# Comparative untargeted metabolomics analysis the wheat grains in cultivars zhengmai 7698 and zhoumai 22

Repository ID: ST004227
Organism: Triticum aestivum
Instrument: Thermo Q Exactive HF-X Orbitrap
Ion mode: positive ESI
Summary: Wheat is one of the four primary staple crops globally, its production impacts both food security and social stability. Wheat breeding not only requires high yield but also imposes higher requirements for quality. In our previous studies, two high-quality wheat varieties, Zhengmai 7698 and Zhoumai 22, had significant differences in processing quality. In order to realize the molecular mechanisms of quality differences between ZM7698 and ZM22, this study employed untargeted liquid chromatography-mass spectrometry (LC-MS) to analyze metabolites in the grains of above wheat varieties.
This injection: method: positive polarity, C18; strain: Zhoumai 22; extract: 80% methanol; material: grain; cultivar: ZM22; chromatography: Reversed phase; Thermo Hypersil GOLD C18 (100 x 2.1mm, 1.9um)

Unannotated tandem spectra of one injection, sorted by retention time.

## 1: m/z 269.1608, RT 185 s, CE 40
110.0716=68, 136.0618=999, 137.0664=840

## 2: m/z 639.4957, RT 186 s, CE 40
216.2250=376, 216.2508=999, 300.9713=364, 639.4966=634

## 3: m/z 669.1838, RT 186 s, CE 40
60.9318=327, 62.0578=415, 81.8752=344, 228.8950=390, 300.9723=999, 669.1802=605

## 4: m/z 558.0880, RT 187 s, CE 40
55.0483=384, 68.9067=397, 110.1281=400, 143.1155=401, 275.9948=539, 300.9456=999, 300.9843=876

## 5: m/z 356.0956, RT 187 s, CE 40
71.8946=62, 186.1698=73, 215.1178=102, 215.1597=304, 215.2004=81, 356.0962=999

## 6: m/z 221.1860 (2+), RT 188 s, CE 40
58.0659=999, 74.0606=47, 104.1074=155, 148.0758=50, 160.0759=71, 193.1591=34, 213.3938=35, 213.4197=121

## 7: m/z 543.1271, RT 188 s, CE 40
99.9172=155, 216.7758=999, 300.9596=335, 332.0414=133, 543.1318=731

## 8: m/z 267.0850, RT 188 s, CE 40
136.0614=999

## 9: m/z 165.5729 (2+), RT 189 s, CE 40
56.9430=214, 72.9378=220, 74.9534=267, 88.9690=223, 90.9482=467, 104.9637=999, 105.9352=209, 118.9429=253, 122.9742=292, 123.0794=173, 132.9584=195, 136.9534=142, 150.9695=235, 177.0481=190

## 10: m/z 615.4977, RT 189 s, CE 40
51.0347=109, 87.0011=127, 213.9981=999, 214.0248=919, 300.9629=506, 303.2373=144, 342.2849=113, 425.0497=150, 511.9895=129, 615.4935=981

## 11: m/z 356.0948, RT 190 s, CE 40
143.9992=65, 216.7526=401, 216.7792=228, 238.7538=74, 300.9723=199, 356.0956=999

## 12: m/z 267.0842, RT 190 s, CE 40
136.0615=999

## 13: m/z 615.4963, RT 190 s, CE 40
59.8407=126, 62.5556=93, 80.5375=91, 106.6704=97, 165.5732=107, 216.3643=999, 224.0675=95, 266.3393=97, 300.9600=192, 615.4990=859

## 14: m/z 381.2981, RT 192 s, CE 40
57.0492=111, 86.0969=128, 216.8069=999, 219.0225=147, 233.7346=121, 300.9735=263, 381.2997=520

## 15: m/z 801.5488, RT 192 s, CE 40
71.0924=253, 168.9176=231, 300.9641=999, 301.0324=305, 362.2332=250, 399.0782=258, 801.5560=371

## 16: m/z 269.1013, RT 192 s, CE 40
110.0716=84, 136.0617=999, 137.0664=813

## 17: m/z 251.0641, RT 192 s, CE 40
72.9377=42, 84.9600=40, 135.0165=122, 136.0618=999, 162.0771=71, 162.9540=40, 190.8733=37, 192.0654=45, 206.9818=36, 208.8838=78, 213.8801=264, 222.9755=43, 236.8788=50, 251.0665=104

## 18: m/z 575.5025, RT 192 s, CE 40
53.9461=142, 67.0546=244, 81.0701=249, 95.0858=235, 104.9926=157, 167.9342=148, 211.8010=196, 230.1682=151, 300.9451=203, 300.9813=276, 575.5052=999

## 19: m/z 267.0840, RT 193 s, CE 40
136.0615=999

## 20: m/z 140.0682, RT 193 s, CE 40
51.2300=575, 62.1392=617, 62.3743=999, 73.9876=639, 93.8022=541, 110.7387=542, 125.0235=799

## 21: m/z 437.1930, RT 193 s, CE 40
214.2260=475, 214.2642=999, 300.9467=310, 300.9862=197, 359.8337=217, 437.1895=996

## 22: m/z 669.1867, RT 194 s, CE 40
53.9342=156, 80.0710=199, 112.8494=210, 140.9329=170, 194.0933=191, 300.9673=999, 485.3275=208, 549.4053=223, 664.9131=221, 669.1830=781

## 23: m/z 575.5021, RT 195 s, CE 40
50.9665=144, 67.0549=302, 71.0355=143, 81.0707=335, 95.0860=260, 95.1108=155, 109.1013=174, 295.8804=156, 300.9672=340, 532.1573=158, 575.5003=999

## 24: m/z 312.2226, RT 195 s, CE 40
55.9778=322, 57.0707=333, 176.0677=417, 181.0508=311, 215.8279=999, 215.8711=520, 239.1803=305, 264.8040=286, 266.8448=383, 282.0952=478, 300.9580=550, 312.2241=934

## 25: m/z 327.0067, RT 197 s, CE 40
55.9350=263, 71.9299=297, 72.9375=230, 86.0971=999, 98.9976=256, 265.0046=304, 300.9439=679, 300.9852=473

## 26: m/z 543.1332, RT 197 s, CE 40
58.9999=175, 87.8610=200, 300.9444=224, 300.9770=319, 543.1298=999

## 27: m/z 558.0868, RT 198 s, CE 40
62.4800=392, 70.5132=155, 76.4471=144, 163.8544=151, 185.3622=151, 270.6699=169, 300.9613=999, 351.5490=147, 445.4474=158

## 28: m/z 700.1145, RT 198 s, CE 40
161.1512=644, 300.9485=999, 300.9991=895, 470.8255=750

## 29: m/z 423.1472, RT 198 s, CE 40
132.8981=31, 232.1794=24, 261.0963=30, 300.9427=77, 300.9854=86, 336.8018=33, 423.1474=999

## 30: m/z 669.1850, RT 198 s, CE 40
57.9782=90, 67.0382=85, 215.8214=999, 300.9684=290, 669.1860=552

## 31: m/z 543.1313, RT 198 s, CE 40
59.9676=79, 85.1137=105, 86.9663=86, 214.8291=214, 214.8548=999, 295.8954=92, 300.9575=297, 402.7588=89, 463.7422=89, 526.5118=89, 543.1307=430

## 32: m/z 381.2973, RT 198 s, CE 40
80.1061=192, 86.0969=195, 215.2649=582, 227.7564=173, 266.2081=194, 300.9706=694, 381.3019=999

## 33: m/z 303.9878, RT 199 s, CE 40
72.0816=297, 88.9191=222, 129.1018=301, 144.9581=472, 218.8694=519, 232.0035=532, 234.9902=885, 258.0083=313, 269.9122=239, 300.9404=750, 300.9823=999

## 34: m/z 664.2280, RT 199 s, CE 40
135.9089=127, 216.8141=999, 260.7078=114, 300.9594=308, 355.6720=126, 524.9279=119, 637.5611=110

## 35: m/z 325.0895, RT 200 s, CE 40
52.6573=97, 53.1774=115, 60.5190=95, 66.7474=96, 72.3876=103, 109.0277=106, 125.0577=97, 215.5954=228, 215.6292=393, 221.5793=268, 221.6006=197, 325.0896=999

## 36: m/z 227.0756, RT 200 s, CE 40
55.9352=335, 84.0813=342, 130.9817=103, 144.9976=162, 167.0701=145, 183.9124=999, 185.0290=87, 187.0455=68, 196.9209=83, 201.9229=513, 203.9391=105, 209.9282=68, 213.9228=129, 219.9330=135

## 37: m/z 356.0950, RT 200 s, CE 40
54.0834=54, 77.9774=60, 78.0667=63, 86.0970=71, 94.9604=58, 300.9686=133, 307.9682=70, 356.0957=999

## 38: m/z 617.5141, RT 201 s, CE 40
81.0705=271, 95.0858=386, 102.8553=258, 103.9001=225, 300.9565=383, 361.8586=251, 416.8342=240, 617.5112=999

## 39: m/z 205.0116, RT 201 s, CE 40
58.0658=999, 108.0808=31, 190.9966=49, 205.0126=35

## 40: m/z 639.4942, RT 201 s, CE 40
61.0148=175, 82.9844=183, 174.1136=170, 267.7216=166, 300.9642=303, 360.6912=172, 639.4938=999

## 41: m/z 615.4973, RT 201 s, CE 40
109.1267=90, 128.0524=90, 216.2189=842, 300.9671=229, 329.3459=95, 403.2781=110, 615.4929=999

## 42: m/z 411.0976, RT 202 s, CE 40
52.0306=294, 86.0973=424, 134.8212=302, 180.1432=304, 208.8842=430, 245.0520=999, 300.9844=344, 343.3124=375

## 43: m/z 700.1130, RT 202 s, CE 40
103.0679=249, 300.9794=999, 434.1360=255, 470.9009=311, 489.3606=261, 523.0822=296, 659.4573=299

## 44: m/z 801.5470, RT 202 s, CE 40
163.0218=225, 228.1716=230, 300.9595=999, 301.0212=323, 337.1797=274, 489.5218=255, 709.6687=259, 719.1431=318, 801.5504=523

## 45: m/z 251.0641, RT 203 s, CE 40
72.9376=42, 117.0547=30, 135.0166=161, 136.0618=999, 162.0774=88, 162.9541=30, 208.8838=69, 208.9597=33, 222.9751=34, 251.0649=173

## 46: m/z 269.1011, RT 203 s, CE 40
136.0617=999, 137.0664=803

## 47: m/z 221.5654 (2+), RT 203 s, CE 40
58.0659=999, 74.0608=46, 104.1073=151, 148.0756=57, 160.0755=62, 213.8681=64, 213.8944=56, 300.9595=36

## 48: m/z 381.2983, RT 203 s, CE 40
80.0622=177, 86.0969=257, 104.8966=191, 214.8067=291, 214.8484=999, 214.8820=217, 300.0392=216, 300.9734=417, 381.3003=983

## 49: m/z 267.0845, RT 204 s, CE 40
136.0615=999

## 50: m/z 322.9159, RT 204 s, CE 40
86.0971=67, 190.8735=72, 208.8831=274, 213.8037=78, 213.8255=999, 218.8686=695, 219.8724=64, 225.0124=121, 248.8808=69, 258.8629=185, 276.8737=208, 300.9523=216, 308.9007=355, 322.9166=343

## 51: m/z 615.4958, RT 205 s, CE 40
62.4603=89, 62.7956=107, 64.7925=90, 79.6516=115, 117.2104=94, 136.7895=101, 157.6016=106, 221.5783=219, 221.5993=245, 262.5742=102, 300.9542=364, 615.4927=999

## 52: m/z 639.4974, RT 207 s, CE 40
180.7996=115, 196.9033=108, 217.2686=999, 251.8909=121, 297.9450=110, 300.9700=266, 639.4953=758

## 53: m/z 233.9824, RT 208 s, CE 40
55.9352=119, 72.9378=101, 84.9603=125, 131.0003=844, 143.9958=203, 155.9955=107, 158.0116=104, 159.9908=177, 164.9567=239, 174.9906=100, 177.9565=129, 186.0063=135, 188.0219=999, 206.0323=284

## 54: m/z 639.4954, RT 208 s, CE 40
213.8152=999, 213.8414=351, 273.3356=72, 300.9770=282, 431.8171=85, 490.8883=69, 494.4686=71, 639.4957=506

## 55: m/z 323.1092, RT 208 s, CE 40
51.9407=167, 86.0968=140, 208.8841=340, 218.8688=999, 219.8701=117, 225.0132=230, 236.8793=152, 258.8627=351, 276.8738=291, 279.1186=130, 280.8668=141, 300.9643=169, 308.9012=477, 323.1106=372

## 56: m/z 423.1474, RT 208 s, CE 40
54.0081=21, 76.0827=19, 219.7733=61, 219.8007=49, 239.7773=18, 261.0952=36, 300.9384=23, 300.9739=20, 322.7577=18, 400.9460=19, 423.1472=999

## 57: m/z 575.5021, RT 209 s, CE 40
67.0550=221, 81.0706=353, 95.0855=204, 213.2319=205, 271.2644=194, 286.7121=195, 300.9751=661, 450.4352=189, 457.6549=190, 575.5039=999

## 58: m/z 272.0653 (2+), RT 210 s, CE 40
110.0604=289, 123.0665=291, 182.0339=334, 183.9129=308, 191.0396=483, 202.9118=331, 203.8839=518, 213.9227=314, 215.9399=492, 215.9668=999, 216.8919=504, 259.8715=385, 272.0656=549, 300.9633=428

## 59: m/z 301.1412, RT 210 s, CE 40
55.9148=290, 56.9657=297, 67.9038=335, 111.8695=296, 216.0203=999, 216.0591=871, 258.0512=703, 273.0301=633, 286.0487=829, 299.2469=300

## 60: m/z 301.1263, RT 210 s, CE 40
230.0584=797, 258.0536=869, 273.0281=999, 286.0487=931
